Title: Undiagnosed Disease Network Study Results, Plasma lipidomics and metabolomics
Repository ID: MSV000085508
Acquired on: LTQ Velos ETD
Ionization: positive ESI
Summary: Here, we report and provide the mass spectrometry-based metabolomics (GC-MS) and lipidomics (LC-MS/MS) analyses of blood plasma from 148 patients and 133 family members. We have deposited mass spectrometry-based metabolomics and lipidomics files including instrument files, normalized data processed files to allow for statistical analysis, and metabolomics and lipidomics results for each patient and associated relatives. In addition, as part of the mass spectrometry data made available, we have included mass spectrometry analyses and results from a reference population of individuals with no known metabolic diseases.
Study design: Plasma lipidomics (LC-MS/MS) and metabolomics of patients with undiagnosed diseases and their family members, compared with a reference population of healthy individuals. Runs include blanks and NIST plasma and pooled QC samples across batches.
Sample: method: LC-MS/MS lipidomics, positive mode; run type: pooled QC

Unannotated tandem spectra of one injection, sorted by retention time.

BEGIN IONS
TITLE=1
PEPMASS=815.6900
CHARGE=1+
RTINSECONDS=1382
184.0502 100
185.0119 27
186.0056 9
690.6260 4
691.6342 5
796.7899 4
797.6983 33
END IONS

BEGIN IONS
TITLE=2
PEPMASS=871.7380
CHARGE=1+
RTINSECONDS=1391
633.3898 11
688.6276 100
689.8771 7
811.8161 19
812.6910 71
813.7241 67
832.9388 5
835.8628 10
836.8503 5
837.9516 5
852.6415 11
853.7312 39
854.8269 14
855.6719 7
END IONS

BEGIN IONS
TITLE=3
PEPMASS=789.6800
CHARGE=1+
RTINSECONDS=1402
184.0618 100
185.0848 20
186.0746 5
770.7908 9
771.8026 14
END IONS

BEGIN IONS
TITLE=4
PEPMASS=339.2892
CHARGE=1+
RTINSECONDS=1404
81.1032 15
95.1114 22
109.1388 18
123.0963 9
125.1054 5
135.1186 23
137.1583 6
149.1595 19
151.1549 7
163.1731 13
177.1889 6
247.2609 47
265.2481 100
321.2632 11
END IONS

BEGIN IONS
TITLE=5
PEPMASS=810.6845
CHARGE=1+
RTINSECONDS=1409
104.1069 3
124.9999 5
146.9821 24
184.0738 100
185.0772 11
283.2637 6
311.2937 3
626.5848 17
627.5894 97
628.5944 74
751.5815 42
752.5876 37
END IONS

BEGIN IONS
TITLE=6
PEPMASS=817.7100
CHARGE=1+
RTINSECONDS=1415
184.0605 100
185.0542 28
186.0583 10
774.6772 4
799.7939 14
END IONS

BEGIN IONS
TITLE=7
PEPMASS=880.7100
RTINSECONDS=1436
184.0484 100
185.0655 19
186.0740 4
593.5723 4
820.7899 7
821.8024 6
END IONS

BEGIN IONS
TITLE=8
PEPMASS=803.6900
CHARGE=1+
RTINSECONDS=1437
184.0503 100
185.0743 15
784.8126 8
785.8015 11
END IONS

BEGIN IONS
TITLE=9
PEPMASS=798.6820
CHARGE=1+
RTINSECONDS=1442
125.0000 3
184.0736 100
185.0770 6
252.2711 3
264.2688 23
615.6278 3
END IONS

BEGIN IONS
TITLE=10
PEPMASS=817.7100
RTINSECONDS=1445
184.0329 100
185.0472 28
186.0475 9
671.6422 11
693.6406 19
757.5742 4
799.6930 34
END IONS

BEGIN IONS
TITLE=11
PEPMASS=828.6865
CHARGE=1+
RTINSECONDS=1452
184.0132 100
566.4423 3
632.7397 5
633.7291 5
768.6621 7
769.7123 5
798.4031 61
799.3342 32
810.7158 7
811.5320 11
818.9553 4
828.6971 34
END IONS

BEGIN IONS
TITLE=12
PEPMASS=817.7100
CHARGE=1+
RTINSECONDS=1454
184.0462 100
185.0323 27
186.0670 8
799.0490 3
799.7643 25
END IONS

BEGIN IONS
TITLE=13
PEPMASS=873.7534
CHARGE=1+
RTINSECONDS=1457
599.6550 13
615.6188 18
635.4794 29
690.0433 20
690.7163 17
813.7872 26
814.6612 28
815.7782 21
837.7348 53
838.8267 42
844.7698 17
855.2587 52
855.8972 53
856.5638 100
END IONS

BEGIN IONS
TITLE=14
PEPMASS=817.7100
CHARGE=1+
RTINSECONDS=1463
184.0537 100
185.0649 26
186.0568 10
799.8136 28
END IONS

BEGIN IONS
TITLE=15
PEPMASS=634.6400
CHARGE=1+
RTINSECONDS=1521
252.2693 10
253.2726 12
254.2758 3
264.2691 74
265.2723 100
266.2751 28
282.2798 18
283.2831 22
284.2853 7
368.3895 8
369.3932 4
616.6379 15
634.6462 5
END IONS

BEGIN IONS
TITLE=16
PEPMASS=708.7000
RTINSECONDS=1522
311.3363 7
409.3516 15
411.4003 9
437.4102 8
603.6125 7
632.6517 27
648.4106 14
649.4470 13
650.6611 67
663.4684 27
672.7131 7
673.5695 8
690.6592 100
691.5283 43
END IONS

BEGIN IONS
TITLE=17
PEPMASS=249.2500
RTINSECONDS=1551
118.1443 29
132.1307 100
203.1683 3
231.1772 16
END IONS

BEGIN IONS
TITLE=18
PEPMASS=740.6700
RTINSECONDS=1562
439.4156 14
440.4080 32
441.3893 25
466.4167 6
467.4091 7
494.4592 5
495.4625 7
521.5203 8
522.4968 28
523.4733 35
551.5204 6
704.7341 10
722.7865 100
723.6878 11
END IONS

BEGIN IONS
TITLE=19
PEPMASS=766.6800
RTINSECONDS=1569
466.4840 24
467.5050 60
468.4782 100
469.4559 74
492.4946 33
493.4714 32
520.5319 34
521.5226 41
548.5834 29
549.5306 32
576.6051 24
577.5590 31
748.9155 16
749.7417 31
END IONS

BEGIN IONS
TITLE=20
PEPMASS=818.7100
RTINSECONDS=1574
518.5307 4
519.5609 12
520.5776 22
521.5343 22
522.5254 5
523.5186 5
599.6473 4
600.6010 17
601.5897 25
783.8159 7
801.0131 10
801.8032 100
END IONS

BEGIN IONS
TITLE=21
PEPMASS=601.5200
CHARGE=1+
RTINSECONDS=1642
149.1646 2
163.1919 2
245.2649 3
263.2565 7
265.2768 6
319.2914 13
320.3035 4
321.3233 2
337.3277 2
339.3201 4
527.5082 4
544.5248 2
545.5276 4
601.5260 100
END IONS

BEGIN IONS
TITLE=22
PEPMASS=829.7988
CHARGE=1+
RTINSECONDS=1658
105.9972 4
191.9474 4
225.2213 10
272.2980 6
345.8120 4
358.7537 4
409.2540 4
417.7458 4
432.7511 4
462.3055 4
523.4740 44
570.5485 100
713.6793 4
779.3469 4
END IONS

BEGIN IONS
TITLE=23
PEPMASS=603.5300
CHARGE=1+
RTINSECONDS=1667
247.3023 24
263.2882 33
264.3077 25
265.3168 100
266.2979 31
319.3255 54
320.3090 55
321.3354 31
339.3374 36
340.3276 19
510.5408 15
528.5604 43
529.5557 20
546.5641 44
END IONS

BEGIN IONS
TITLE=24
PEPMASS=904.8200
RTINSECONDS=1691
603.7761 37
604.6733 100
605.5168 40
886.8748 14
887.8645 15
END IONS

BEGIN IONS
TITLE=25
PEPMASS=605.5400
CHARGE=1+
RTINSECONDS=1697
263.2897 10
266.3126 100
267.3173 18
319.3141 12
320.3441 15
321.3472 26
322.3197 23
323.3649 6
339.4102 26
340.3664 33
341.3547 15
530.5714 36
531.5511 10
548.5986 11
END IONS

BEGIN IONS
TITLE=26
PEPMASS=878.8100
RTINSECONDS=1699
575.6035 4
576.5931 14
577.6169 40
578.6359 100
579.5941 95
580.5901 14
581.6625 14
603.6055 17
604.6471 60
605.6129 65
860.8353 3
861.8835 29
END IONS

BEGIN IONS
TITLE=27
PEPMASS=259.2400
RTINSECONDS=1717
95.0920 25
119.0873 16
133.0648 40
135.1713 19
147.1073 69
149.0903 30
161.1200 36
163.1386 29
175.1550 46
177.1633 22
189.1607 46
203.1715 100
217.1661 18
231.1868 20
END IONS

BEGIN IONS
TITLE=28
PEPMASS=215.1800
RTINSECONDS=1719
81.1085 14
105.0463 21
119.0913 43
121.0798 33
123.0928 5
131.1394 11
133.0693 100
135.1046 25
145.1043 51
147.1748 16
159.1218 84
173.0825 54
187.1662 73
197.0670 7
END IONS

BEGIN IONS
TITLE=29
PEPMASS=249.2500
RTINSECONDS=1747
118.1504 29
132.1129 100
231.1386 11
END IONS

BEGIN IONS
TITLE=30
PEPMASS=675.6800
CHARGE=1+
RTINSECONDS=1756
305.2469 36
306.2634 53
307.2726 22
369.3967 2
370.3963 2
657.6096 3
658.6174 3
675.6783 100
END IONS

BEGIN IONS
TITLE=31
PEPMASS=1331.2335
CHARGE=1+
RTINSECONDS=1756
673.6744 100
680.7372 82
713.0630 25
725.3516 20
962.7936 33
969.5532 20
1215.4100 33
1243.4884 22
1270.5620 22
1271.5323 31
1279.9946 35
1313.0636 22
1313.6737 38
1314.3097 28
END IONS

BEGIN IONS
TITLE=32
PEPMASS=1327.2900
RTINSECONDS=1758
393.0786 30
675.7437 45
933.8624 27
957.7029 39
966.7144 39
1184.9775 27
1197.8547 47
1203.4506 71
1217.3763 39
1270.7341 34
1297.0625 30
1309.0884 100
1310.1572 39
1313.5980 53
END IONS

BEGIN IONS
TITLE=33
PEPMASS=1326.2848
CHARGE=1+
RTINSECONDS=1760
673.7842 39
675.0909 60
675.8567 100
929.7108 54
1076.8320 28
1086.0918 32
1180.1462 61
1247.9021 42
1262.8805 75
1276.2789 59
1283.3861 37
1296.0729 31
1308.3307 36
1309.4506 42
END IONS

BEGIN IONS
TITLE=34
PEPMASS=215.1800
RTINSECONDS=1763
59.0688 3
105.0759 29
119.1202 55
121.1070 40
133.1582 89
145.0846 57
147.1793 14
159.1136 100
173.1502 67
197.2245 13
198.1397 3
END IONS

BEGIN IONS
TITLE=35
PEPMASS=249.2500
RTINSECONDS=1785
118.1469 27
132.1363 100
231.1752 13
END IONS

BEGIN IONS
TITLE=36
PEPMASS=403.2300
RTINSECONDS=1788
283.2638 100
284.2672 21
384.2281 4
END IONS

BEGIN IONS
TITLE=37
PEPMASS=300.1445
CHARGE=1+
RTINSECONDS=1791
199.0734 27
200.0464 32
225.1635 8
239.2269 7
240.2678 21
241.1797 7
242.1052 7
244.2201 8
254.3109 13
255.2414 7
258.2730 10
265.0937 8
282.1781 100
283.1646 93
END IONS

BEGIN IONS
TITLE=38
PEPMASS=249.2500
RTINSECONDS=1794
118.1346 26
132.1294 100
231.1512 13
END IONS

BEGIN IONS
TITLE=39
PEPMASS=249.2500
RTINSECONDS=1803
118.1437 27
132.1180 100
231.1530 11
END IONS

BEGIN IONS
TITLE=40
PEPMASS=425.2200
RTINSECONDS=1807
123.1547 10
237.1646 9
239.2371 10
281.2603 9
295.1105 18
337.2512 16
351.3150 14
365.2492 100
367.2193 20
381.3558 9
389.2619 10
406.4355 16
407.3227 71
408.3467 21
END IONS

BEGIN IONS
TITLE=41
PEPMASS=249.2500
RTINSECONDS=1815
118.1292 27
132.1272 100
231.1467 12
END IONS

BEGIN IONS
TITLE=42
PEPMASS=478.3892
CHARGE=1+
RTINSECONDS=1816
365.2639 11
391.3115 11
393.1698 17
418.3088 26
419.2095 29
420.2236 16
421.1855 25
435.2881 9
436.2554 9
442.3054 9
443.3173 25
459.5226 18
460.4002 83
461.2792 100
END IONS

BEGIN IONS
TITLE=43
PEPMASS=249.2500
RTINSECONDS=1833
118.1321 28
132.1608 100
231.1713 12
END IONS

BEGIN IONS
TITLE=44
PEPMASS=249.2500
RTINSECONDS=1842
118.1454 26
132.1431 100
231.1762 11
END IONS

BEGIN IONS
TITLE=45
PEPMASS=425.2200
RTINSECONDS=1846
281.0803 1
295.1017 2
309.1546 1
337.2281 1
351.1723 1
365.1646 11
366.1962 1
367.1698 2
379.3495 1
389.2087 1
406.3493 2
407.2863 7
408.3516 3
425.2260 100
END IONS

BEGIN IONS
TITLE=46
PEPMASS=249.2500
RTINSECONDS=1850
118.1219 27
132.1496 100
231.1061 11
END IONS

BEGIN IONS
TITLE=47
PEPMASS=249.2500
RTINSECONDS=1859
118.0986 27
132.1218 100
231.1336 12
END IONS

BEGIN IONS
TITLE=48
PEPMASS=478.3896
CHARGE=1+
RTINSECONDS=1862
363.3318 8
365.2134 9
391.3138 9
393.1110 15
418.2193 36
419.1848 39
420.2561 18
421.2115 31
433.3795 10
435.2544 8
442.2417 8
443.2878 23
460.3712 70
461.2971 100
END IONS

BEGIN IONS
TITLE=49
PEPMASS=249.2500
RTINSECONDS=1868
118.1212 27
132.1456 100
231.1470 13
END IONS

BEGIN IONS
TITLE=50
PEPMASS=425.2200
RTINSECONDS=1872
123.0343 9
237.0934 10
295.1937 14
337.2319 14
351.2005 11
365.2423 100
366.2108 8
367.1935 16
379.3710 9
383.2988 8
389.2911 13
406.3642 16
407.2767 71
408.3621 20
END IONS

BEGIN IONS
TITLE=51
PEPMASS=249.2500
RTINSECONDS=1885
118.1371 28
132.1380 100
231.1493 11
END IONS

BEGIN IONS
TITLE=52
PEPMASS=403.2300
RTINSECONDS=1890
283.2816 100
284.2759 36
329.1630 36
343.1984 6
345.2372 4
361.2859 4
384.3904 4
385.2634 21
386.3043 6
END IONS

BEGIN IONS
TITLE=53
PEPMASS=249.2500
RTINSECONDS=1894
118.1219 27
132.0988 100
231.1678 10
END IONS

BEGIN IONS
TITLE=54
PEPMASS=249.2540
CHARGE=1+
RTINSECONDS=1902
118.1309 29
132.1230 100
231.1397 14
END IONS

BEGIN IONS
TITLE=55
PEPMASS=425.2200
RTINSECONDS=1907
237.1716 10
267.2351 8
281.2075 10
295.2195 13
337.2046 15
351.0857 10
365.1733 100
366.3288 8
367.1566 17
379.3041 11
389.1838 12
406.3512 13
407.2981 74
408.3298 20
END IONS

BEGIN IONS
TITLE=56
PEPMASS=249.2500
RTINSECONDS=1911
118.1194 28
132.1523 100
231.1631 13
END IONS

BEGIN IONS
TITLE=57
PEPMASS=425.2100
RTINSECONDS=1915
237.0877 9
253.1690 8
295.1657 15
311.1811 9
323.1001 9
337.2063 17
343.2199 9
365.2080 100
367.1929 18
379.3424 8
383.2873 8
389.2582 10
407.2889 73
408.3094 24
END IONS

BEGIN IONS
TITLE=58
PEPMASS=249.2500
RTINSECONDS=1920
118.1155 30
132.1399 100
231.1295 12
END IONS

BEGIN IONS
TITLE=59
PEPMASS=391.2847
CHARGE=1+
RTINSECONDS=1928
113.1094 21
149.0204 63
150.0569 29
166.9616 13
167.9879 7
262.2382 9
279.1764 33
280.1497 54
332.1448 8
357.2359 6
373.3817 6
374.2834 23
375.1635 16
391.2875 100
END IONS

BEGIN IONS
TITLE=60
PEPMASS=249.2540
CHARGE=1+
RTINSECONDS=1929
118.1369 31
132.1301 100
231.1655 13
END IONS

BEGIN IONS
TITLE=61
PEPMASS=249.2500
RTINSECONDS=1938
118.1084 29
132.1219 100
231.2287 13
END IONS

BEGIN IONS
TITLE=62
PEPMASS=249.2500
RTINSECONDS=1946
118.1176 27
132.1226 100
231.1629 13
END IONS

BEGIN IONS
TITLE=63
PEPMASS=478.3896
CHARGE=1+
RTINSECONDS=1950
365.2116 9
390.3812 10
391.2645 15
393.2471 10
418.2998 29
419.2814 30
420.3149 15
421.2115 19
434.4444 8
435.2150 10
442.4485 13
443.2809 27
460.1996 100
461.2676 98
END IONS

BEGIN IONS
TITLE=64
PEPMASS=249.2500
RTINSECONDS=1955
118.1156 29
132.1396 100
231.1328 12
END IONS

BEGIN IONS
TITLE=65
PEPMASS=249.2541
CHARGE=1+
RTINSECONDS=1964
118.1356 29
132.1250 100
189.0734 3
231.1808 10
END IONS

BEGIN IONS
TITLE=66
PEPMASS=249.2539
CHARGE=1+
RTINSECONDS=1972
118.1128 28
132.1131 100
231.1809 14
END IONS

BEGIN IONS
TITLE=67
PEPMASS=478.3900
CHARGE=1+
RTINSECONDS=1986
391.2502 15
393.2988 16
417.4894 15
418.2552 37
419.2146 39
420.2069 16
421.2301 19
435.1926 13
442.4356 18
443.3263 24
459.5406 23
460.3990 77
461.2812 100
469.1651 13
END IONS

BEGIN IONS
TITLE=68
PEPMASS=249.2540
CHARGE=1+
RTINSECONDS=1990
118.1092 29
132.1114 100
231.1559 13
END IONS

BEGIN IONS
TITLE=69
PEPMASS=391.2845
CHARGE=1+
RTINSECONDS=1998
71.0788 17
113.0755 32
149.0074 100
150.0175 52
167.0077 21
168.0089 11
261.1435 11
262.2278 13
279.2053 40
280.1651 92
332.1573 15
373.4430 8
374.3067 43
375.1990 29
END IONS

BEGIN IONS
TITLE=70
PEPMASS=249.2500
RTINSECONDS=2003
118.1350 28
132.1387 100
189.2038 3
231.1425 13
END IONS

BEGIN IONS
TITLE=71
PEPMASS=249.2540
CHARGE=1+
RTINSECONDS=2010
118.1013 27
132.0771 100
231.1562 10
END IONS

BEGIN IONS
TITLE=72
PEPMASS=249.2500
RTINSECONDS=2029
118.1089 28
132.0935 100
231.1070 12
END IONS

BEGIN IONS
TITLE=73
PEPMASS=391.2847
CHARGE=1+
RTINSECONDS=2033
113.0996 19
114.0968 11
148.9872 67
150.0238 31
166.9962 9
168.0627 6
262.1104 14
279.1635 29
280.1340 49
332.0599 11
373.3770 5
374.2868 23
375.2650 17
391.2905 100
END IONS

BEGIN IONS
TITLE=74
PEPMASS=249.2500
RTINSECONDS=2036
118.1246 28
132.1276 100
231.1478 12
END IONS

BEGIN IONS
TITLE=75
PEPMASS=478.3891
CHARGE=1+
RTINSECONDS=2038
391.2331 15
393.1884 15
417.2643 9
418.2707 27
419.2338 33
420.2441 15
421.2495 25
432.2638 11
435.2391 14
442.4234 10
443.2906 22
460.3723 87
461.2927 100
469.5667 14
END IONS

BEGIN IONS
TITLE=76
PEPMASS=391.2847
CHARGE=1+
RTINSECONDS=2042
113.0780 39
149.0079 100
150.0197 54
167.0519 16
167.9577 8
261.1351 11
262.0737 17
279.1373 46
280.1436 84
332.0170 18
357.2532 8
373.4094 10
374.3213 33
375.2315 27
END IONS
